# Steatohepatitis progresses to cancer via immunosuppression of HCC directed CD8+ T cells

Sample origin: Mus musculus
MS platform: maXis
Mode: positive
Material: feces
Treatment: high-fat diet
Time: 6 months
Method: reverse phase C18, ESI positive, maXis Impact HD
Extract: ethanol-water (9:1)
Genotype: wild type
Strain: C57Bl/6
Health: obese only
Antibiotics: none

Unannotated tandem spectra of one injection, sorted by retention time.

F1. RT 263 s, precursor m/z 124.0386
Major (>40%) at m/z 124.0389.
Minor (<10%) at m/z 96.0407.

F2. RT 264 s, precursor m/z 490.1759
Major (>40%) at m/z 351.1835 369.1928 449.1496 467.1573.
Moderate (10-40%) at m/z 123.0793 333.1713 334.1752 352.1843 367.1722 370.1953 385.1931 424.3860 431.1389 450.1521 451.1554 465.1429 468.1752 488.3368.
Minor (<10%) at m/z 135.1178 151.1080 159.1150 237.0807 241.0711 247.0873 281.1538 287.1318 294.1364 299.1376 318.2875 371.1998 389.3423 405.1230 473.2826 474.2288 487.2476 487.2777.

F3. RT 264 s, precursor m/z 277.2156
Major (>40%) at m/z 277.2128.
Moderate (10-40%) at m/z 79.0540 83.0534 83.0873 133.1009 135.1191 145.1060 166.9749 173.1330 176.0777 177.1662 185.1347 215.1718 220.1512 257.1749.
Minor (<10%) at m/z 86.0680 93.0693 97.1004 123.1135 145.0668 146.1029 147.1210 149.1091 149.1291 160.1202 166.0525 177.0087 189.1294 207.1356 217.0770 221.1514 225.1410 241.1424 257.2212 261.1397 275.1995.

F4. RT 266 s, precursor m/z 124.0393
Major (>40%) at m/z 124.0387.
Minor (<10%) at m/z 96.0465.

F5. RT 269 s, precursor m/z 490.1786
Major (>40%) at m/z 333.1722 351.1830 369.1945 449.1496 467.1577.
Moderate (10-40%) at m/z 229.0753 243.1344 247.0840 307.2481 352.1839 353.1992 353.2422 370.1938 387.2106 388.2128 450.1542 455.2814 465.1402 470.2244 473.2868 487.3465.
Minor (<10%) at m/z 133.0997 140.0455 213.1260 215.1263 273.1007 275.1968 306.1176 321.1964 372.2576 389.2133 405.2684 448.2852 455.2533 488.2921 488.5440.

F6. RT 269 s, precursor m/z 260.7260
Major (>40%) at m/z 95.0891 153.1331 223.1190 231.1440 237.1844 243.2135.
Moderate (10-40%) at m/z 91.0574 121.0978 125.0950 130.0860 143.0881 149.0927 149.1366 152.0279 162.0765 171.0729 177.1616 179.1395 185.0316 187.1625 191.9826 201.8797 213.1102 215.1042 217.1187 224.1579 225.2044 230.0885 240.0993 241.1220 251.1164 251.7177 252.1003 259.1181 259.1756 259.2011.

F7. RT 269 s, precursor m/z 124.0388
Major (>40%) at m/z 124.0381.
Minor (<10%) at m/z 80.0502.

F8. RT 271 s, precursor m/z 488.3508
Major (>40%) at m/z 318.2769 369.1960 389.3545 406.3746 424.3917 467.1605 488.3453.
Moderate (10-40%) at m/z 153.0920 259.0847 319.2818 333.1761 335.3024 351.1775 360.1630 372.2582 390.3602 407.3781 425.3900 426.4015 447.2727 449.1462 465.1475 486.2486 486.3316.
Minor (<10%) at m/z 135.1171 147.1190 239.0952 275.1168 320.2926 353.2457 361.1733 365.1633 371.2581 389.2707 447.1310 486.2087.

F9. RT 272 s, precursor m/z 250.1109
Major (>40%) at m/z 182.0480 250.1134.
Moderate (10-40%) at m/z 83.0871 159.1893 164.9934 166.0252 176.0723 203.1417 241.1221.
Minor (<10%) at m/z 86.0988 121.0914 125.0922 133.0996 134.0455 158.0618 165.0145 167.0227 170.1084 175.1472 194.0458 195.0790 197.0109 200.0208 203.1824 217.0737 228.0860 231.1352.

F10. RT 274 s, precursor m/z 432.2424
Major (>40%) at m/z 293.2101 414.2295 432.2419.
Moderate (10-40%) at m/z 132.0873 146.0276 159.1181 186.0684 199.1489 230.1215 239.1717 242.1176 244.1220 254.1216 279.2319 300.1264 319.2297 333.1959 334.2384 335.2148 338.7124 351.1959 351.2291 352.2117 353.2114 371.2639 395.1524 395.2984 399.1331 413.2524 413.3075 415.2252 415.4794 416.2394 430.2100 430.2285 430.3061.

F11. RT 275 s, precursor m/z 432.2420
Major (>40%) at m/z 317.2010 333.1898 335.2183 351.2086 414.2293 430.3119 432.2433.
Moderate (10-40%) at m/z 113.0964 120.0104 139.1122 152.0643 159.1165 170.0963 191.1415 225.1080 240.0879 242.1120 247.1361 265.1445 267.1260 293.2076 298.1450 315.1984 325.1744 337.2379 352.2369 353.1903 353.2293 396.2970 397.3006 414.1924 415.1949 415.3162 417.1852 419.3234 430.2252.

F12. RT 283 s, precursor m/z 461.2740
Major (>40%) at m/z 461.2711.
Moderate (10-40%) at m/z 389.2509 390.2553.
Minor (<10%) at m/z 75.0020 119.0903 123.0801 127.0509 145.1025 164.0681 165.0676 185.0437 198.2332 203.1037 250.1608 261.1535 266.1854 267.2854 275.1153 298.0746 299.1544 322.2607 346.2093 347.6749 355.1759 365.9527 369.2432 371.2277 374.1688 379.2458 380.2599 391.2520 427.2021 440.3317 445.3032 459.2215 459.3224.

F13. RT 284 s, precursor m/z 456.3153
Major (>40%) at m/z 131.0698 439.2910.
Moderate (10-40%) at m/z 99.0800 103.0748 146.0272 189.1122 247.1530 333.1744 335.1876 351.1864 352.1902 370.2017 389.2464 454.1858 456.3178.
Minor (<10%) at m/z 123.0775 163.0622 163.1109 173.0970 175.0769 193.1204 206.0763 239.1039 250.1844 294.1667 314.2151 319.0202 323.1586 339.0949 393.1506 417.3052 431.1413 433.1745 435.3304 436.2057 454.2579.

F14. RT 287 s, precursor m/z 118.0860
Major (>40%) at m/z 118.0852.
Minor (<10%) at m/z 115.3719.

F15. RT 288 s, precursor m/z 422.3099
Major (>40%) at m/z 168.1352 196.1330 225.1645 309.2175 369.2451 371.2581 387.2568.
Moderate (10-40%) at m/z 131.0829 143.0861 145.1008 153.1238 154.0924 169.1444 171.1008 173.1181 197.1349 210.1409 215.1774 235.1505 239.0862 245.1463 277.2230 295.2222 297.1800 309.1885 310.2203 323.2620 334.2297 351.2281 353.2421 388.2567 389.2664 405.2678 406.2716 407.2697 420.2398.

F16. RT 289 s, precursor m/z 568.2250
Major (>40%) at m/z 411.2206 527.1989 545.2108.
Moderate (10-40%) at m/z 393.2108 429.2287 447.2409 528.2023 546.2115.
Minor (<10%) at m/z 119.0851 125.8503 222.1125 355.2631 373.2780 394.2091 409.2067 412.2241 413.2671 415.2081 430.2314 448.2400 465.2544 466.2473 487.2713 491.1767 509.1892 510.1900 526.6494 529.1874 545.0078 547.2050 548.2107 549.1887 564.2314 565.3647 566.3478 568.2269.

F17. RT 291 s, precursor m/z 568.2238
Major (>40%) at m/z 527.1969 545.2097.
Moderate (10-40%) at m/z 393.2069 411.2213 429.2309 447.2404 546.2093.
Minor (<10%) at m/z 116.0749 127.0463 199.1496 349.2479 355.2616 394.2140 395.2028 409.2053 412.2311 429.1507 430.2352 448.2468 458.3520 465.2467 478.1676 491.1758 499.0741 509.1858 527.1041 528.1326 528.2000 529.2024 531.1945 531.2592 547.2064 565.2708 565.3642 566.3470 566.3944.

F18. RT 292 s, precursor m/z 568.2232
Major (>40%) at m/z 411.2191 429.2303 527.1983 545.2076.
Moderate (10-40%) at m/z 145.0999 355.2649 393.2079 412.2212 447.2372 469.2952 491.1746 509.1928 528.2023 546.2111 566.3749.
Minor (<10%) at m/z 92.0289 124.0736 153.0541 191.0349 248.1618 303.1937 375.2072 388.2929 458.1411 465.2679 470.2974 487.3044 488.3130 525.2249 529.2045 529.2494 547.1927 548.2100 565.2599 565.3593 566.3029.

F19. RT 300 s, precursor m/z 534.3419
Major (>40%) at m/z 362.2318 534.3426.
Moderate (10-40%) at m/z 344.2190 363.2306 531.3667 532.3630.
Minor (<10%) at m/z 124.0238 129.1036 179.1649 217.0205 226.0463 241.1259 249.0535 271.2067 326.2099 341.3209 343.1977 353.1877 399.3298 400.3355 411.2285 445.2275 448.2336 463.2397 465.2406 483.2677 483.7805 485.3348 502.3460 511.2654 513.2797 513.3332 517.3497 531.2879 532.2581 532.3162.

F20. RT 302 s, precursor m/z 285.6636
Major (>40%) at m/z 224.1246 272.1545.
Moderate (10-40%) at m/z 161.1343 206.1145 215.1188 233.1303 242.1355 251.1417 260.1447 263.1510 274.1546.
Minor (<10%) at m/z 119.0851 121.0992 127.0438 135.1162 145.1026 146.1083 159.1195 161.0719 167.0430 169.0657 169.0873 171.0849 180.0802 191.1031 224.0964 225.1262 229.0750 234.1359 243.1356 245.1380 254.1450 260.8728 265.1495 269.1481 271.1178.

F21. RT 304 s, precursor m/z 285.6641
Major (>40%) at m/z 215.1192 224.1272 233.1290 242.1349 251.1373 260.1441 272.1550.
Moderate (10-40%) at m/z 81.0708 121.0998 144.0628 159.1187 197.1076 203.0592 206.1133 225.1245 252.1444 253.1097 254.1446 263.1494 274.1568 283.1611.
Minor (<10%) at m/z 95.0888 147.1111 161.0815 164.0791 176.0850 177.0873 187.1500 211.1443 223.0651 236.1293 251.0030 260.7609 262.8629 271.1184 274.0773.

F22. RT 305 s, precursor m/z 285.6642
Major (>40%) at m/z 206.1144 224.1243 233.1292 242.1330 260.1450 272.1536.
Moderate (10-40%) at m/z 105.0714 173.0913 183.1024 197.1099 215.1170 219.1334 241.1301 243.1343 245.1358 251.1386 253.1102 254.1414 263.1503 271.1189 274.1572 283.1654.
Minor (<10%) at m/z 81.0710 114.9868 159.1129 162.1465 171.1203 200.1149 203.0585 203.1418 214.1046 239.0616 245.2650 247.0981 251.1006 253.8591.

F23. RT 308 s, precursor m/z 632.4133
Major (>40%) at m/z 355.2591 465.2504 632.4153.
Moderate (10-40%) at m/z 159.1185 193.1216 269.1816 356.2649 373.2752 411.2262 429.2305 447.2366 448.2423 630.3897.
Minor (<10%) at m/z 147.1172 161.1334 171.1191 175.1480 182.1259 191.1415 196.1475 217.1332 275.2019 304.1789 337.2434 354.2549 374.2736 392.2446 412.2286 430.2422 466.2563 467.2643 488.2701 527.3342 614.3990 614.8934 615.4094.

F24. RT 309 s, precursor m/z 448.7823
Major (>40%) at m/z 119.0825 145.1002 355.2669 356.2646 373.2672 429.2266 437.2760 447.2443.
Moderate (10-40%) at m/z 136.1765 143.0739 163.0619 173.1330 191.0669 193.1262 213.1638 251.1844 348.2553 357.1902 366.2120 371.2460 374.2744 380.2936 389.2656 393.2211 401.2505 410.2604 413.2970 418.2652 419.2607 428.2499 428.2756 431.3043 433.6721 437.2400 437.7792 446.2654.

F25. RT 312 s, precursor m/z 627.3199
Major (>40%) at m/z 150.0909 168.0461 293.1859 335.1426 627.3221.
Moderate (10-40%) at m/z 210.0554 233.1640 275.1729 276.1763 484.2263 623.7828 624.3108 625.3176 625.3708.
Minor (<10%) at m/z 159.1092 221.0300 227.1363 230.1163 241.1479 249.1311 255.0686 275.1436 291.1398 299.1320 320.0917 360.2281 371.0983 432.1566 444.0971 447.2434 471.2523 498.3342 500.2190 617.8114 623.8536 624.3584.

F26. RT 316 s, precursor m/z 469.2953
Major (>40%) at m/z 429.2315 446.2803 447.2404.
Moderate (10-40%) at m/z 159.1188 355.2608 411.2177 431.2726 437.2726 437.7823 446.7828 448.2453 448.7823 465.2526.
Minor (<10%) at m/z 133.0988 135.1163 161.1341 175.1479 185.1289 191.1407 199.1505 355.1957 356.2672 373.2749 401.2580 410.2628 419.2635 419.7695 428.2674 430.2397 437.4997 438.0047 438.2808 449.2768 457.7881 458.2886 467.2604.

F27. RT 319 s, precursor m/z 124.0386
Major (>40%) at m/z 124.0383.
Minor (<10%) at m/z 96.0367.

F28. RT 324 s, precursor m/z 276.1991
Major (>40%) at m/z 83.0877 91.0554 93.0690 96.0874 119.0832 121.1102 122.1023 133.0989 135.1158 145.0667 155.0778 181.1604 221.0281 222.0960 225.1043 235.0453 235.0908 241.1745 251.1345 254.0642 255.1478 259.1808 260.1667 265.1508 265.8521.
Moderate (10-40%) at m/z 109.1003 123.1157 125.0982 147.0834 164.1505 165.0061 191.1048 195.1440 201.0251 249.2006 267.1241.

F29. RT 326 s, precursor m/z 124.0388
Major (>40%) at m/z 124.0387.
Moderate (10-40%) at m/z 123.0536 124.0875.
Minor (<10%) at m/z 122.9607 123.0884.

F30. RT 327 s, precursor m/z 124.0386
Major (>40%) at m/z 124.0385.
Minor (<10%) at m/z 113.9629.

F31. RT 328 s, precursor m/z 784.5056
Major (>40%) at m/z 279.2314.
Moderate (10-40%) at m/z 280.2316 301.2133 357.1702 371.2589 375.1806 383.1886 387.2554 405.1756 405.2634 406.2659 424.3018 427.2489 781.3293.
Minor (<10%) at m/z 123.1173 195.1339 209.1585 319.2260 323.1931 339.1937 341.2037 341.2433 353.2436 358.1699 361.2120 372.2624 376.1865 378.2338 379.2300 389.2666 423.1780 426.3143 429.2595 617.3837 723.4777 782.3498.

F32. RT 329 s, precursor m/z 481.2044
Major (>40%) at m/z 335.1890 353.1986.
Moderate (10-40%) at m/z 317.1776 336.1914 354.2005 371.2089.
Minor (<10%) at m/z 81.0706 120.0563 135.0812 149.0963 169.1031 195.1413 245.1552 262.1799 279.2430 299.1947 299.6945 299.7153 318.1820 319.1877 335.2379 353.1582 355.2161 355.2616 376.2159 377.2235 394.2315 417.1590 444.2935 445.2602 461.3349 462.3017 478.2154 478.3086 479.2961 479.3477.

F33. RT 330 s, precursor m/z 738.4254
Major (>40%) at m/z 279.2317.
Moderate (10-40%) at m/z 280.2337 301.2144 319.2227.
Minor (<10%) at m/z 86.0979 110.1037 129.1072 137.1313 145.1013 151.1458 153.1288 163.1157 172.1319 195.1351 209.1498 213.1417 214.1235 223.1713 243.2116 251.0965 261.2274 277.2160 295.2403 353.2415 375.2167 377.2294 378.2275 379.2450 380.2594 383.1942 405.1772 548.3141 640.3938 708.4241 735.4557 736.4998.

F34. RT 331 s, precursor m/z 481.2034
Major (>40%) at m/z 335.1883 353.1985.
Moderate (10-40%) at m/z 317.1779 336.1931 354.2003 371.2094.
Minor (<10%) at m/z 92.0540 124.0365 162.1125 187.1463 251.1274 261.1545 264.1028 324.2348 337.1943 339.1877 342.2543 355.1960 358.2074 372.2025 376.2122 394.2347 417.1577 442.7133 443.3175 444.2820 446.3125 458.1880 461.3319 463.3468 464.3186 478.2143 479.2604 479.2991 479.3468 481.2105.

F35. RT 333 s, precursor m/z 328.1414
Major (>40%) at m/z 208.0984 298.1324 328.1394.
Moderate (10-40%) at m/z 121.1001 153.1298 192.0752 209.0981 238.1123 277.2127 293.2132.
Minor (<10%) at m/z 81.0717 120.0625 139.1443 147.1225 151.0217 153.0888 175.0753 189.0407 189.0876 193.1229 194.0838 195.0949 201.0902 205.0986 211.1452 227.0524 230.0929 232.1262 239.1216 254.1498 267.1841 268.1110 275.1316 291.2294 308.1730 326.1996.

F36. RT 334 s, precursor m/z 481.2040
Major (>40%) at m/z 335.1888 353.1996.
Moderate (10-40%) at m/z 279.2299 317.1775 354.2039 371.2079.
Minor (<10%) at m/z 75.0267 162.1120 167.1159 171.1165 175.0943 182.0645 187.1608 208.1298 237.1585 257.1031 295.1219 318.1840 319.2264 336.1956 338.2537 351.2527 355.2605 369.2446 376.2055 392.1548 398.2131 417.1542 435.1721 436.1994 446.3012 464.2422 465.3175 478.2384 479.2837 479.3432.

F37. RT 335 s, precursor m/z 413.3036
Major (>40%) at m/z 413.2982.
Moderate (10-40%) at m/z 133.0987 229.1949 253.1951 351.2024 355.2646 395.2737 395.2906 411.2707.
Minor (<10%) at m/z 122.1107 143.0828 160.0893 211.1166 229.1555 231.0717 235.1678 256.2245 280.2675 293.2089 303.2292 310.1903 313.2288 314.2665 319.2402 335.1915 335.2315 337.2351 345.2386 364.6860 375.2160 377.2301 377.2626 379.2482 395.2339 396.6695 399.2312.

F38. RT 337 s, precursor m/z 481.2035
Major (>40%) at m/z 335.1895 353.1997.
Moderate (10-40%) at m/z 317.1797 336.1935 354.2018 371.2076.
Minor (<10%) at m/z 123.0544 147.1146 148.9442 149.1360 277.1089 296.1309 298.1241 300.6999 318.1824 328.1536 329.1320 333.1801 337.1883 355.2014 358.2072 372.2128 376.2135 394.2293 417.1744 435.1713 445.2530 447.2677 458.1884 461.2858 465.3172 467.2921 478.2570 479.2563 479.3041 479.3387.

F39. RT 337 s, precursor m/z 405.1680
Major (>40%) at m/z 405.1654.
Moderate (10-40%) at m/z 126.9446 132.0930 145.0985 182.0810 225.1316 323.1928 324.1988 341.2151 353.2497 371.2496 372.2533 389.2652 403.2108.
Minor (<10%) at m/z 93.0723 95.0880 107.0845 149.1376 169.0808 173.1301 196.1329 207.1310 209.1462 213.1244 223.1670 231.1640 250.1649 270.0851 297.0779 310.1264 335.2097 357.2442 369.2368 370.2480 385.2084 403.2538.

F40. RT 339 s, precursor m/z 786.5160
Major (>40%) at m/z 279.2304 355.2616 373.2738 426.3210.
Moderate (10-40%) at m/z 137.1331 151.1111 229.7685 245.1546 283.1458 295.2242 296.2575 301.2061 319.2236 355.1581 356.2631 357.2731 374.2766 375.1808 378.2307 379.1718 379.2372 383.1789 391.2829 399.2220 428.3182 783.4761 786.5046.
Minor (<10%) at m/z 161.1310 323.2139 333.1710 349.1591 387.2589 405.1587 426.2372 570.7645 735.5616.
